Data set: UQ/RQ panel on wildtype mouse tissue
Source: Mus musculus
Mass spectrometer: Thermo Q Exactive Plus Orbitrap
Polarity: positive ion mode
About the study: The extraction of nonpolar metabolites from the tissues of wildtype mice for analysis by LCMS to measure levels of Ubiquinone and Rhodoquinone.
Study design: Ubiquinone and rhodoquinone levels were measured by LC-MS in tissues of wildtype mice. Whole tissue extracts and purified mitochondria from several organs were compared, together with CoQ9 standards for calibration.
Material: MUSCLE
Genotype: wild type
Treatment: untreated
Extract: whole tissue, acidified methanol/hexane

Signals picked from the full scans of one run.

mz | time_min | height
902.684 | 7.13 | 2.6e4
970.733 | 7.13 | 2.3e4
823.641 | 7.13 | 2.1e4
888.817 | 7.15 | 4.4e4
645.450 | 7.15 | 4.1e4
812.637 | 7.15 | 2.4e4
731.409 | 7.15 | 2.4e4
975.739 | 7.15 | 2.2e4
949.691 | 7.16 | 4.8e4
888.779 | 7.16 | 3.5e4
862.777 | 7.16 | 3.4e4
733.549 | 7.16 | 2.1e4
833.582 | 7.16 | 2.1e4
701.400 | 7.17 | 4.8e4
843.718 | 7.17 | 3.8e4
797.659 | 7.19 | 2.4e4
672.536 | 7.19 | 2.0e4
733.557 | 7.21 | 2.1e4
626.662 | 7.22 | 2.2e4
757.447 | 7.23 | 5.3e4
799.570 | 7.23 | 5.1e4
872.759 | 7.23 | 4.4e4
942.727 | 7.23 | 4.1e4
757.573 | 7.23 | 3.9e4
829.617 | 7.23 | 3.4e4
693.472 | 7.23 | 3.2e4
659.530 | 7.23 | 3.0e4
798.671 | 7.23 | 2.7e4
771.604 | 7.23 | 2.6e4
758.467 | 7.23 | 2.4e4
821.594 | 7.23 | 2.3e4
960.714 | 7.23 | 2.2e4
926.701 | 7.24 | 5.3e4
949.682 | 7.24 | 4.3e4
842.710 | 7.24 | 3.9e4
814.644 | 7.24 | 3.8e4
877.753 | 7.24 | 3.1e4
793.560 | 7.24 | 3.1e4
640.583 | 7.24 | 2.1e4
899.696 | 7.25 | 4.7e4
811.584 | 7.25 | 3.8e4
969.733 | 7.25 | 2.8e4
755.561 | 7.25 | 2.4e4
792.551 | 7.25 | 2.3e4
810.563 | 7.26 | 2.4e4
600.470 | 7.26 | 2.3e4
969.713 | 7.27 | 3.4e4
926.710 | 7.28 | 5.2e4
879.619 | 7.28 | 4.7e4
675.503 | 7.28 | 3.5e4
788.598 | 7.28 | 3.1e4
861.622 | 7.28 | 2.9e4
797.555 | 7.28 | 2.6e4
758.596 | 7.28 | 2.5e4
916.694 | 7.33 | 4.7e4
928.689 | 7.33 | 4.3e4
803.607 | 7.33 | 3.9e4
957.705 | 7.33 | 3.5e4
890.645 | 7.33 | 3.4e4
800.581 | 7.33 | 3.2e4
930.680 | 7.33 | 3.1e4
810.549 | 7.33 | 2.6e4
851.577 | 7.33 | 2.6e4
827.594 | 7.35 | 3.4e4
755.563 | 7.35 | 2.9e4
991.740 | 7.35 | 2.4e4
639.431 | 7.35 | 2.3e4
609.355 | 7.35 | 2.2e4
948.704 | 7.35 | 2.1e4
679.471 | 7.36 | 5.6e4
839.669 | 7.36 | 5.1e4
859.690 | 7.36 | 4.6e4
969.729 | 7.36 | 3.3e4
975.767 | 7.36 | 3.1e4
605.540 | 7.36 | 2.4e4
674.499 | 7.36 | 2.2e4
691.487 | 7.36 | 2.2e4
672.534 | 7.36 | 2.1e4
705.512 | 7.36 | 2.1e4
677.474 | 7.37 | 5.5e4
855.634 | 7.37 | 4.8e4
965.726 | 7.37 | 4.7e4
825.577 | 7.37 | 3.3e4
829.625 | 7.37 | 3.3e4
796.666 | 7.37 | 2.6e4
737.497 | 7.37 | 2.4e4
968.713 | 7.37 | 2.4e4
705.501 | 7.37 | 2.4e4
928.837 | 7.37 | 2.3e4
853.587 | 7.37 | 2.2e4
771.610 | 7.37 | 2.1e4
904.846 | 7.39 | 4.3e4
631.471 | 7.39 | 3.0e4
847.620 | 7.39 | 2.9e4
942.272 | 7.39 | 2.4e4
661.442 | 7.40 | 2.0e4
967.717 | 7.42 | 4.3e4
942.761 | 7.42 | 4.2e4
975.755 | 7.42 | 3.1e4
856.630 | 7.42 | 2.6e4
